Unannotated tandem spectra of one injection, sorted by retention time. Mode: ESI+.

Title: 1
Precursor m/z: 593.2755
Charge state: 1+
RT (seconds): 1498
mz           rel. int.
593.2740     100
533.2531     98
204.9572     12
284.0665     7
389.4562     6
252.2410     3
472.4082     3
249.8693     2
561.2416     2
532.3688     2
204.9401     2
205.0423     2
537.4972     2
373.2648     2

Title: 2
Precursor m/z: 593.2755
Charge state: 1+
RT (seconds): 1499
mz           rel. int.
534.2563     100
204.9574     27
391.2840     18
284.0670     13
389.4495     10
204.9483     10
204.8724     7
249.8758     6
302.3496     5
247.8767     5
373.2712     5
338.4010     5
258.2598     4
154.8064     4

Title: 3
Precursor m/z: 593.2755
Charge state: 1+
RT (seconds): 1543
mz           rel. int.
533.2534     100
593.2747     28
204.9523     13
391.2828     10
284.0665     7
389.4753     5
565.2809     4
335.0092     3
389.4556     3
252.2522     3
418.4647     3
205.0374     2
472.4167     2
271.1762     2

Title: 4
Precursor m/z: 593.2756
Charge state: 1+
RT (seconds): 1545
mz           rel. int.
533.2532     100
593.2743     30
204.9523     13
284.0663     7
391.2823     5
389.4637     4
418.4755     3
472.4190     3
274.2401     3
302.3499     2
473.2363     2
249.8764     2
205.0368     2
193.8556     2

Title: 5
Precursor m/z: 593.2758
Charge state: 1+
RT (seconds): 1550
mz           rel. int.
533.2533     100
593.2742     23
204.9512     19
284.0667     9
391.2823     8
389.4578     6
472.4148     5
204.9415     4
204.9679     3
204.8680     3
258.3083     3
498.4937     3
335.7005     3
175.8434     3

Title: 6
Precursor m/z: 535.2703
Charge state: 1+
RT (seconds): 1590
mz           rel. int.
535.2695     100
507.2747     63
435.2537     35
204.9517     29
284.0660     15
506.2332     9
204.9426     9
463.2854     9
447.2182     8
434.2457     7
472.4278     6
389.4349     6
461.2346     6
252.2382     6

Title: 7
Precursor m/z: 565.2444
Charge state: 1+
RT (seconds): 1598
mz           rel. int.
504.2462     100
522.2567     52
204.9515     26
391.2833     14
284.0667     11
389.4409     7
538.2516     7
204.9680     6
472.4526     6
373.2973     6
493.2196     6
505.7065     5
401.1731     5
205.0359     5

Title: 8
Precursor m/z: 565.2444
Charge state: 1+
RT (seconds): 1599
mz           rel. int.
504.2463     100
522.2572     48
204.9493     26
284.0663     13
391.2834     11
538.2545     8
472.4348     7
418.4894     6
373.2855     6
302.3587     5
252.2265     5
249.8810     5
389.4231     5
401.3057     5

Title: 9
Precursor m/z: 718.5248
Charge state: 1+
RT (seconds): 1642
mz           rel. int.
718.5240     100
204.9494     37
284.0661     22
389.4716     18
391.2837     13
645.6845     10
418.4917     9
472.4376     8
204.9624     7
274.2476     7
344.9529     6
564.6524     6
302.3575     6
549.3378     6

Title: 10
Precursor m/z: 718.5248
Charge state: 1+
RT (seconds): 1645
mz           rel. int.
718.5230     100
204.9505     19
284.0667     11
391.2828     8
389.4722     7
645.6625     7
472.4083     5
490.3195     5
675.1415     4
454.6959     4
205.0355     3
617.0331     3
418.4708     3
512.2600     3

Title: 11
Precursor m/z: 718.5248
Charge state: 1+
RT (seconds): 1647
mz           rel. int.
718.5237     100
204.9492     26
284.0668     15
391.2864     11
645.6610     9
389.4571     8
418.4648     6
373.2599     5
537.4916     5
448.2720     4
715.5146     4
645.4206     4
715.6010     4
581.8502     4

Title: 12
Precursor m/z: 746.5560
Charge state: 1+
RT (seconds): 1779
mz           rel. int.
746.5545     100
204.9469     30
284.0671     19
389.4578     10
204.9376     9
645.7030     9
391.2836     8
204.9622     8
389.4316     7
472.4096     7
302.3421     7
715.5915     6
274.2335     6
537.4975     6

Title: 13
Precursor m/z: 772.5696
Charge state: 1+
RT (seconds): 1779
mz           rel. int.
772.5692     100
204.9451     34
284.0667     17
645.7218     10
204.9355     10
537.4811     9
389.4567     9
617.0151     8
274.2279     8
472.3976     7
728.7078     7
408.3872     6
284.1618     6
448.7953     6

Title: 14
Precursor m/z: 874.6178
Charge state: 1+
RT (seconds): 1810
mz           rel. int.
284.0660     100
389.4677     76
391.2841     76
472.4409     35
806.2277     33
529.4066     29
488.9946     29
373.2841     28
282.0860     27
318.1709     27
730.6534     26
335.0229     25
840.0581     24
408.3312     23

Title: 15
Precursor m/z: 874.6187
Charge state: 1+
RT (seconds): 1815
mz           rel. int.
874.6186     100
391.2843     94
284.0669     16
389.4442     11
645.7769     10
667.4498     7
806.2393     7
448.4535     7
389.4192     6
407.4889     6
523.8944     6
436.1838     6
472.4471     5
617.0971     5

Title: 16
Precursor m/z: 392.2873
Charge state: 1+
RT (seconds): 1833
mz           rel. int.
204.9515     100
149.0236     69
284.0670     48
150.0270     28
279.1600     23
335.0081     21
205.0369     21
274.2346     20
302.3464     20
386.7244     19
389.4697     19
249.8726     19
252.2466     17
349.9316     17

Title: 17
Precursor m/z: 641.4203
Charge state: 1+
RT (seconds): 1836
mz           rel. int.
391.2843     100
204.9527     47
284.0672     19
389.4730     14
537.5323     12
373.2877     10
472.4419     9
389.4052     9
447.7249     8
430.0621     8
205.0367     7
242.1202     7
584.1895     7
424.9877     6

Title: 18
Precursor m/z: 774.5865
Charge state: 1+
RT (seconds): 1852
mz           rel. int.
774.5859     100
204.9497     37
284.0666     21
391.2834     13
645.7994     13
389.4709     12
537.4766     9
205.0345     9
472.3894     9
252.2652     9
204.8643     8
752.2044     8
460.3487     8
471.9347     8

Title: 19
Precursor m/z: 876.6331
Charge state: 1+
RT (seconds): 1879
mz           rel. int.
876.6310     100
284.0661     14
389.4713     12
645.7447     7
418.4773     7
391.3351     7
728.7266     7
472.4211     7
806.2374     6
274.2400     6
373.2672     5
537.5124     5
603.1094     5
747.9887     5

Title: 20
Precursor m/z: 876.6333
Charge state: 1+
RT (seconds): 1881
mz           rel. int.
876.6323     100
284.0670     24
389.4755     14
645.7401     13
391.3352     11
472.4283     11
418.4842     10
617.0557     10
302.3547     9
819.7974     9
729.7027     8
615.0892     7
448.4304     7
531.3286     7

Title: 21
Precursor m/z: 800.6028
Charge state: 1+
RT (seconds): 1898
mz           rel. int.
800.6018     100
284.0662     21
389.4607     11
645.8361     10
472.4245     9
389.4263     8
728.2330     7
418.4895     6
729.3654     6
259.1755     6
410.4118     6
273.0505     5
726.1686     5
236.7915     5

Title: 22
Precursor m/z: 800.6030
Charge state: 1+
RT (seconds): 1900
mz           rel. int.
800.6017     100
284.0672     17
389.4582     13
645.8729     9
472.4300     7
274.2447     6
552.4578     5
448.5226     5
418.4840     5
770.7971     5
373.2740     5
617.0501     5
335.0168     5
467.9760     5

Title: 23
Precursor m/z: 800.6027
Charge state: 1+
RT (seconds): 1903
mz           rel. int.
800.6022     100
284.0667     16
389.4691     14
645.8709     13
728.4296     9
472.4297     9
373.2782     8
537.5194     7
431.3287     7
518.2323     6
418.4825     6
567.1130     6
560.7903     5
479.8011     5

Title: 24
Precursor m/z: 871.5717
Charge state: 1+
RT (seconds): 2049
mz           rel. int.
871.5703     100
284.0670     19
389.4546     11
645.6455     10
418.4696     8
840.9294     7
252.2206     7
335.0137     6
558.7203     6
701.4062     6
686.9955     6
510.8470     5
472.4126     5
841.0221     5

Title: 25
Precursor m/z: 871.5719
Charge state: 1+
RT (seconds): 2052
mz           rel. int.
284.0672     100
645.6836     66
389.4128     57
389.4338     49
274.2527     48
418.4980     47
537.5370     46
252.2200     43
839.8885     41
643.8918     36
751.3094     36
739.9216     35
817.1662     35
310.0852     34

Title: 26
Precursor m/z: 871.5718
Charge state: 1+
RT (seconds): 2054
mz           rel. int.
871.5708     100
284.0664     12
389.4563     11
645.6770     6
252.2193     5
472.4879     5
840.8824     5
715.7113     4
389.4105     4
335.0594     4
849.1138     4
541.5504     4
525.6296     4
741.9206     4

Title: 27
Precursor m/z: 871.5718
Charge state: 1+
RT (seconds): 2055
mz           rel. int.
284.0659     100
645.6597     55
389.4562     51
728.5534     35
252.2127     34
472.4726     33
537.5690     30
716.6250     27
234.2391     26
393.3080     26
715.6832     26
249.9029     26
630.6840     25
309.2730     25

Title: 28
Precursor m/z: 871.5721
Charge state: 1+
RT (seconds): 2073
mz           rel. int.
284.0664     100
389.4651     82
418.4922     43
373.2862     42
594.2759     42
249.8851     38
335.0263     37
645.6003     35
406.9778     32
313.1424     31
691.8265     30
426.1258     30
333.1792     27
492.4849     27

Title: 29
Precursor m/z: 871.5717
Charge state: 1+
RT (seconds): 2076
mz           rel. int.
284.0664     100
389.4458     90
645.6213     74
840.8687     53
252.1976     50
839.9476     45
329.3985     41
274.2686     41
806.2448     39
830.4967     38
309.1308     37
457.9651     36
485.8423     36
738.6214     34

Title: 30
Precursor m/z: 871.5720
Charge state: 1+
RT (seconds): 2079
mz           rel. int.
284.0666     100
389.4598     69
645.6150     58
274.2641     34
584.5463     32
472.4625     31
806.2482     30
537.5588     30
352.9482     28
839.9240     27
302.3744     27
415.4062     26
726.9677     26
518.6052     26

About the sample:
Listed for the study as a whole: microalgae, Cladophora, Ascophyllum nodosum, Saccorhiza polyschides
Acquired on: LTQ Orbitrap
Sample: strain: CCAP 941-1A; extract: ethyl acetate; material: microalgal culture extract
Study: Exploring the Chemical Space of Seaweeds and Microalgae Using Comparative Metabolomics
